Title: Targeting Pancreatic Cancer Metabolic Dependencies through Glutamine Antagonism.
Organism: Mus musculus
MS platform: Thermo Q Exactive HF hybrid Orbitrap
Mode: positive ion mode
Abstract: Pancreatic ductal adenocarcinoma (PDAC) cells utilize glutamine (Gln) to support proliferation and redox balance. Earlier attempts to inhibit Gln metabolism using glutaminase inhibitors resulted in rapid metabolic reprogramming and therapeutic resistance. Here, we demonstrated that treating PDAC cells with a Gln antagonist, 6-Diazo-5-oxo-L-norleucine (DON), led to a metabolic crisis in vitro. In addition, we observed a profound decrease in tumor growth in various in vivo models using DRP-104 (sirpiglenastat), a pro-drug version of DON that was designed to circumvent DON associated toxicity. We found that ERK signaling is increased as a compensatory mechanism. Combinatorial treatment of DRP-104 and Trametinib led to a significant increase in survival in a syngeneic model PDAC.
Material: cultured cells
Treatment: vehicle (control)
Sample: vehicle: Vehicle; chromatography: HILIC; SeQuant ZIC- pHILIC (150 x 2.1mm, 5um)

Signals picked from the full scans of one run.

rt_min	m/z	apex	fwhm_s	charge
12.11	170.0962	3.2e4	101	-
12.13	285.1185	1.5e5	17	-
12.13	310.1122	1.4e5	15	-
12.13	121.9148	1.4e5	14	-
12.13	78.0285	1.2e5	13	-
12.13	78.0517	1.1e5	9	-
12.13	487.7550	9.7e4	22	-
12.13	198.0523	9.4e4	10	-
12.13	121.0448	5.9e4	10	-
12.13	121.9489	5.1e4	11	-
12.13	121.9681	3.3e4	20	-
12.13	78.0312	3.2e4	27	-
12.13	78.0051	3.2e4	39	-
12.13	121.9080	3.1e4	16	-
12.16	186.1235	2.3e5	220	-
12.16	263.0493	1.8e5	38	-
12.16	183.9829	1.5e5	22	2
12.16	78.0397	1.2e5	7	-
12.16	183.5303	7.7e4	27	-
12.16	399.1283	7.3e4	15	-
12.16	202.9770	6.1e4	21	-
12.16	213.1232	5.7e4	21	-
12.16	77.0281	4.8e4	12	-
12.16	183.8922	4.0e4	19	-
12.16	166.0625	3.8e4	9	-
12.16	184.1372	3.3e4	20	-
12.18	276.1660	2.1e5	16	-
12.18	264.0468	1.4e5	36	-
12.18	183.4828	1.4e5	29	1
12.18	78.0511	1.0e5	12	-
12.18	348.0692	6.2e4	12	-
12.18	743.1432	6.0e4	13	-
12.18	246.0788	4.6e4	20	-
12.18	124.0870	4.4e4	93	-
12.18	121.9184	4.1e4	9	-
12.18	171.1381	3.6e4	20	-
12.18	184.2538	3.5e4	14	-
12.20	78.0498	1.3e5	5	-
12.20	582.0588	1.3e5	18	-
12.20	184.6665	1.2e5	22	-
12.20	184.8388	7.5e4	8	-
12.20	86.0647	7.4e4	12	-
12.20	183.3116	7.4e4	11	-
12.20	184.8407	7.3e4	11	-
12.20	183.3105	7.0e4	14	-
12.20	329.0040	5.6e4	51	-
12.20	78.0615	5.5e4	18	-
12.20	765.1245	3.9e4	13	-
12.20	121.9515	3.8e4	59	-
12.20	80.9740	3.6e4	22	-
12.20	121.9523	3.4e4	38	-
12.20	227.1749	3.2e4	32	-
12.22	121.9136	1.4e5	9	-
12.22	184.1206	1.0e5	6	-
12.22	184.0990	7.4e4	40	-
12.22	78.0619	5.9e4	27	-
12.22	78.0164	5.8e4	18	-
12.22	220.0814	5.8e4	31	-
12.22	184.1076	5.0e4	25	-
12.22	335.0631	4.8e4	17	-
12.22	187.1263	3.2e4	43	-
12.25	331.1101	2.3e5	13	-
12.25	132.0768	2.2e5	5	-
12.25	184.0264	2.0e5	5	-
12.25	340.0270	1.6e5	43	-
12.25	78.0279	1.3e5	20	-
12.25	136.0617	1.2e5	66	-
12.25	184.6185	7.4e4	15	-
12.25	184.0349	6.5e4	19	-
12.25	184.1106	5.9e4	21	-
12.25	187.0807	5.9e4	30	-
12.25	347.0842	5.7e4	13	-
12.25	511.0949	5.5e4	13	-
12.25	183.8964	4.7e4	18	-
12.25	121.8920	4.4e4	22	-
12.25	127.0503	3.6e4	24	-
12.25	790.6206	3.3e4	44	-
12.27	78.0289	1.1e5	8	-
12.27	479.2445	6.4e4	16	-
12.27	78.0406	4.9e4	25	-
12.27	121.9475	4.0e4	40	-
12.27	458.0551	3.7e4	14	-
12.27	193.1337	3.1e4	10	-
12.29	121.9356	1.5e5	9	-
12.29	195.0024	8.4e4	16	-
12.29	184.1030	7.3e4	14	-
12.29	166.0264	4.9e4	14	-
12.29	248.1600	4.6e4	17	-
12.29	198.0847	4.1e4	7	-
12.29	771.1633	3.2e4	10	-
12.31	436.0725	1.6e5	13	-
12.31	121.9590	1.2e5	30	-
12.31	173.0208	1.2e5	14	-
12.31	360.1487	9.3e4	17	-
12.31	378.0693	6.0e4	13	-
12.31	113.0711	5.9e4	17	-
12.31	420.1176	5.3e4	18	-
12.31	150.0138	4.8e4	13	-
12.31	298.0962	4.4e4	25	-
12.31	212.2066	4.2e4	56	-
12.31	243.2064	3.5e4	42	-
12.31	173.1647	3.5e4	19	-
12.33	121.9372	1.5e5	16	-
12.33	140.0108	1.1e5	14	-
12.33	274.9895	8.6e4	14	-
12.33	212.1524	7.7e4	8	-
12.33	231.1337	4.6e4	138	-
12.33	371.3144	3.6e4	118	-
12.33	120.9663	3.5e4	11	-
12.35	253.0079	2.3e5	13	-
12.35	250.0929	1.4e5	21	-
12.35	219.0974	1.0e5	14	-
12.35	245.0602	7.5e4	13	-
12.35	464.0945	5.6e4	10	-
12.35	184.1120	4.0e4	30	-
12.35	228.0370	3.4e4	17	-
12.35	184.0093	3.3e4	27	-
12.37	302.0626	7.9e4	23	-
12.37	315.0791	7.6e4	14	-
12.37	330.9847	4.9e4	11	-
12.37	816.6433	4.8e4	11	-
12.37	275.0516	4.6e4	10	-
12.37	198.1237	3.5e4	13	-
12.37	139.0502	3.5e4	47	-
12.37	231.0262	3.3e4	8	-
12.37	171.1380	3.3e4	10	-
12.37	217.1068	3.1e4	41	-
12.39	365.1044	1.1e5	21	-
12.39	184.1640	8.7e4	8	-
12.39	324.0447	6.5e4	23	-
12.41	830.9453	3.5e4	9	-
12.41	166.0863	3.2e4	62	-
12.44	205.0817	2.0e5	12	-
12.44	121.9598	9.1e4	9	-
12.44	293.0972	3.5e4	13	-
12.44	128.9535	3.5e4	16	-
12.46	88.0762	8.7e4	5	-
12.46	121.9155	8.5e4	7	-
12.46	78.0285	8.2e4	7	-
12.46	249.1074	7.4e4	17	-
12.46	78.0404	6.1e4	7	-
12.46	183.4852	3.9e4	14	-
12.46	325.0423	3.5e4	17	-
12.46	205.0896	3.2e4	17	-
12.48	121.9370	1.0e5	11	-
12.48	315.0576	9.6e4	14	-
12.48	97.0288	6.2e4	22	-
12.48	213.1224	4.1e4	131	-
12.48	170.1176	3.2e4	33	-
12.48	428.1778	3.1e4	15	-
12.50	487.7510	5.4e4	14	-
12.50	337.0395	5.3e4	16	-
12.52	630.0685	1.1e5	20	1
12.52	456.1992	1.1e5	13	1
12.52	423.1292	7.1e4	13	-
12.52	96.0448	6.5e4	21	-
12.52	290.0193	6.2e4	13	-
12.52	234.0246	6.0e4	13	-
12.52	395.1078	4.9e4	11	-
12.52	426.9904	4.2e4	21	-
12.55	216.0142	1.2e5	13	-
12.55	282.0342	9.8e4	16	-
12.55	218.1501	9.0e4	16	-
12.55	405.0081	5.7e4	13	-
12.55	242.0421	3.7e4	9	-
12.55	249.0631	3.4e4	28	-
12.55	505.2346	3.1e4	16	-
12.57	212.1504	1.5e5	22	-
12.57	652.0508	5.2e4	17	-
12.57	126.0551	4.1e4	35	-
12.57	78.0179	3.1e4	18	-
12.59	184.6662	3.5e4	9	-
12.61	615.1523	1.4e5	16	1
12.61	144.0655	7.8e4	21	-
12.61	78.0278	7.3e4	9	-
12.61	762.5899	5.6e4	64	-
12.61	78.0508	5.5e4	5	-
12.61	149.0308	5.4e4	13	-
12.61	274.0914	5.2e4	16	-
12.61	114.0664	3.9e4	29	-
12.61	637.1342	3.6e4	14	-
12.61	171.1380	3.2e4	42	-
12.61	128.0707	3.2e4	43	-
12.63	121.9368	9.4e4	5	-
12.63	100.0219	7.3e4	17	-
12.63	103.0256	5.3e4	15	-
12.63	450.0172	5.1e4	26	-
12.63	346.0396	5.0e4	16	-
12.63	198.1239	3.7e4	7	-
12.63	214.0137	3.4e4	17	-
12.63	759.5701	3.3e4	43	-
12.63	190.1074	3.2e4	67	-
12.66	121.9380	8.4e4	5	-
12.66	78.0291	6.2e4	9	-
12.66	184.1643	4.6e4	18	-
12.66	238.0919	4.4e4	13	-
12.66	314.0840	3.6e4	16	-
12.66	745.5916	3.2e4	33	-
12.68	384.9662	8.2e4	12	-
12.68	172.1160	7.3e4	142	-
12.68	748.6181	6.8e4	32	1
12.68	121.9656	5.4e4	28	-
12.68	664.1691	5.4e4	13	-
12.68	193.1335	4.4e4	74	-
12.68	310.0949	4.1e4	32	-
12.68	620.0981	3.4e4	12	-
12.68	218.0209	3.4e4	20	-
12.68	748.2955	3.1e4	20	-
12.70	270.9639	1.5e5	14	-
12.70	248.9823	1.5e5	13	-
12.70	212.0392	1.3e5	8	-
12.70	179.0485	9.7e4	28	-
12.70	121.9173	7.3e4	9	-
12.70	78.0525	5.7e4	9	-
12.70	376.0523	5.2e4	14	-
12.70	503.1214	4.1e4	14	-
12.70	400.9690	3.7e4	11	-
12.72	121.9407	9.3e4	13	-
12.72	78.0304	6.3e4	14	-
12.72	78.0418	4.9e4	16	-
12.72	210.9983	4.2e4	16	-
12.72	188.0315	3.9e4	12	-
12.72	259.0918	3.8e4	17	-
12.75	121.9391	8.7e4	11	-
12.75	121.9612	6.8e4	15	-
12.75	78.0519	6.1e4	15	-
12.75	78.0408	5.5e4	8	-
12.77	78.0298	4.7e4	6	-
12.77	499.1145	3.5e4	13	-
12.81	191.0661	9.8e4	20	-
12.81	401.0593	3.1e4	16	-
12.83	282.1178	2.1e5	12	-
12.83	275.1709	7.8e4	16	-
12.83	121.9191	4.9e4	16	-
12.83	442.1836	4.2e4	16	-
12.85	304.0998	1.6e5	10	-
12.85	121.9414	6.8e4	7	-
12.85	213.0481	5.5e4	12	-
12.85	78.0309	5.1e4	9	-
12.85	78.0425	4.3e4	12	-
12.87	568.1829	4.2e4	23	1
12.90	187.0712	2.3e5	12	-
12.90	121.9423	5.9e4	4	-
12.90	78.0538	4.2e4	8	-
12.90	227.0639	3.4e4	13	-
12.92	274.9897	1.7e5	17	-
12.92	262.1029	1.6e5	27	1
12.92	289.1613	7.5e4	12	-
12.92	730.2355	6.8e4	19	1
12.92	206.9406	3.3e4	15	-
12.94	231.0263	2.2e5	15	-
12.94	128.9536	1.3e5	17	-
12.94	115.0392	4.3e4	15	-
12.97	133.0497	4.4e4	13	-
13.01	303.1769	1.6e5	12	-
13.01	235.0922	1.0e5	23	-
13.01	330.9849	9.1e4	20	-
13.01	234.1444	7.9e4	12	-
13.01	346.0463	4.0e4	21	-
13.01	445.1634	3.8e4	17	-
13.01	257.0740	3.5e4	10	-
13.03	152.0567	5.7e4	20	-
13.05	261.1553	7.1e4	14	-
13.07	464.0947	6.6e4	19	-
13.07	293.0833	4.4e4	12	-
13.07	244.1901	3.5e4	15	-
13.10	213.0153	9.3e4	15	-
13.10	587.0728	6.1e4	12	-
13.10	121.9663	5.6e4	26	-
13.10	241.0306	4.7e4	12	-
13.10	279.6855	4.3e4	22	2
13.12	121.9589	5.7e4	8	-
13.12	237.9108	4.9e4	128	-
13.12	204.1341	4.4e4	15	-
13.12	310.0948	4.1e4	36	-
13.12	257.1487	4.1e4	67	-
13.14	379.0365	1.7e5	11	-
13.14	568.1418	7.9e4	11	-
13.14	121.9361	7.5e4	8	-
13.14	228.1957	6.8e4	171	-
13.14	532.1857	6.3e4	14	-
13.14	78.0500	5.2e4	10	-
13.14	78.0390	4.8e4	12	-
13.14	217.0818	4.7e4	12	-
13.14	78.0276	4.3e4	10	-
13.14	435.0319	3.8e4	11	-
13.17	373.0286	1.9e5	12	1
13.17	212.0389	1.4e5	30	-
13.17	338.0753	1.2e5	12	-
13.17	324.0582	6.8e4	12	-
13.17	121.9138	5.8e4	6	-
13.17	669.1385	5.7e4	8	-
13.17	184.1194	5.6e4	23	-
13.17	713.1020	4.5e4	10	-
13.17	258.1099	4.4e4	26	-
13.17	319.1603	4.3e4	11	-
13.17	494.1055	3.4e4	8	-
13.17	733.5547	3.3e4	19	-
13.19	691.1203	2.0e5	10	1
13.19	78.0514	5.4e4	19	-
13.19	173.0208	4.5e4	15	-
13.19	487.7521	4.0e4	22	-
13.19	248.0873	3.7e4	19	-
13.21	168.0689	1.3e5	74	-
13.21	617.0834	8.2e4	10	-
13.21	413.0500	6.8e4	12	-
13.21	121.9152	6.6e4	11	-
13.21	121.9595	6.6e4	8	-
13.21	121.9372	6.3e4	7	-
13.21	78.0284	6.0e4	8	-
13.21	232.1406	3.8e4	22	-
13.24	212.1512	1.3e5	39	-
13.24	380.1305	6.5e4	10	-
13.24	78.0509	6.0e4	8	-
13.26	212.0403	1.1e5	7	-
13.26	221.0768	9.5e4	19	-
13.26	121.9378	6.5e4	23	-
13.26	78.0283	5.9e4	11	-
13.30	81.0342	9.7e4	15	-
13.30	78.0408	4.5e4	6	-
13.30	949.4652	3.4e4	10	-
13.33	207.0057	7.6e4	15	-
13.35	212.1493	1.0e5	11	-
13.35	121.9160	4.9e4	17	-
13.38	139.1230	5.5e4	14	-
13.42	312.0494	3.2e4	17	-
13.44	416.8591	1.5e5	17	-
13.44	438.8411	7.5e4	17	-
13.44	329.0756	4.2e4	18	-
13.44	777.6318	4.1e4	37	-
13.44	276.1546	4.0e4	30	-
13.44	476.8260	3.1e4	24	-
13.46	358.8749	7.5e4	29	-
13.46	163.1329	5.3e4	15	-
13.46	316.8939	5.1e4	50	-
13.46	396.8597	4.9e4	29	-
13.46	78.0520	4.5e4	12	-
13.46	78.0284	4.5e4	9	-
13.46	204.0869	4.1e4	29	-
13.46	78.0405	3.3e4	12	-
13.48	127.0391	7.5e4	10	-
13.48	758.9720	6.4e4	24	-
13.48	121.9383	6.3e4	12	-
13.48	121.9660	5.9e4	15	-
13.48	121.9597	4.3e4	13	-
13.48	293.0973	4.1e4	68	-
13.48	298.9921	3.5e4	26	-
13.51	225.0155	1.3e5	12	-
13.51	947.9615	1.0e5	48	2
13.51	198.0971	9.2e4	17	-
13.51	758.7711	6.2e4	28	-
13.51	78.0517	4.7e4	10	-
13.51	78.0282	4.4e4	17	-
13.51	121.9167	4.1e4	9	-
13.51	233.0588	3.7e4	38	-
13.51	306.0938	3.2e4	26	-
13.53	212.1523	9.5e4	23	-
13.53	759.1719	5.2e4	28	-
13.55	268.1028	6.4e4	40	-
13.55	778.1324	4.3e4	48	-
13.57	948.2124	2.0e5	53	2
13.57	171.0053	1.4e5	14	-
13.57	237.0156	1.2e5	12	-
13.57	273.0366	1.1e5	18	-
13.57	192.9872	4.7e4	10	-
13.59	313.0287	9.4e4	16	-
13.61	171.1379	3.1e4	105	-
13.66	278.9092	1.0e5	48	-
13.66	121.9423	6.9e4	10	-
13.66	111.0919	3.2e4	36	-
13.68	304.1609	5.1e4	16	-
13.68	78.0507	3.7e4	11	-
13.68	759.3721	3.1e4	48	-
13.70	121.9362	5.0e4	11	-
13.72	205.0819	1.3e5	16	-
13.72	777.8827	5.8e4	19	2
13.72	204.0869	4.6e4	56	-
13.72	211.9836	3.8e4	36	-
13.74	212.0392	1.1e5	17	1
13.74	121.9375	5.6e4	7	-
13.74	223.0744	5.6e4	12	-
13.74	78.0514	4.0e4	22	-
13.76	584.0868	2.0e5	14	1
13.76	78.0394	3.3e4	9	-
13.79	97.0288	1.1e5	18	-
13.81	422.0346	2.2e5	17	-
13.81	121.9662	5.8e4	7	-
13.81	78.0285	4.3e4	10	-
13.81	329.0761	4.0e4	14	-
13.81	121.9599	3.8e4	11	-
13.83	589.0424	1.3e5	16	1
13.83	212.1513	1.2e5	10	-
13.83	815.6976	7.7e4	128	-
13.83	426.9899	6.6e4	17	-
13.83	611.0242	3.9e4	14	-
13.83	788.6695	3.5e4	67	-
13.85	380.8568	5.9e4	43	-
13.85	78.0275	4.2e4	13	-
13.85	78.0396	3.5e4	9	-
13.87	121.9148	4.6e4	14	-
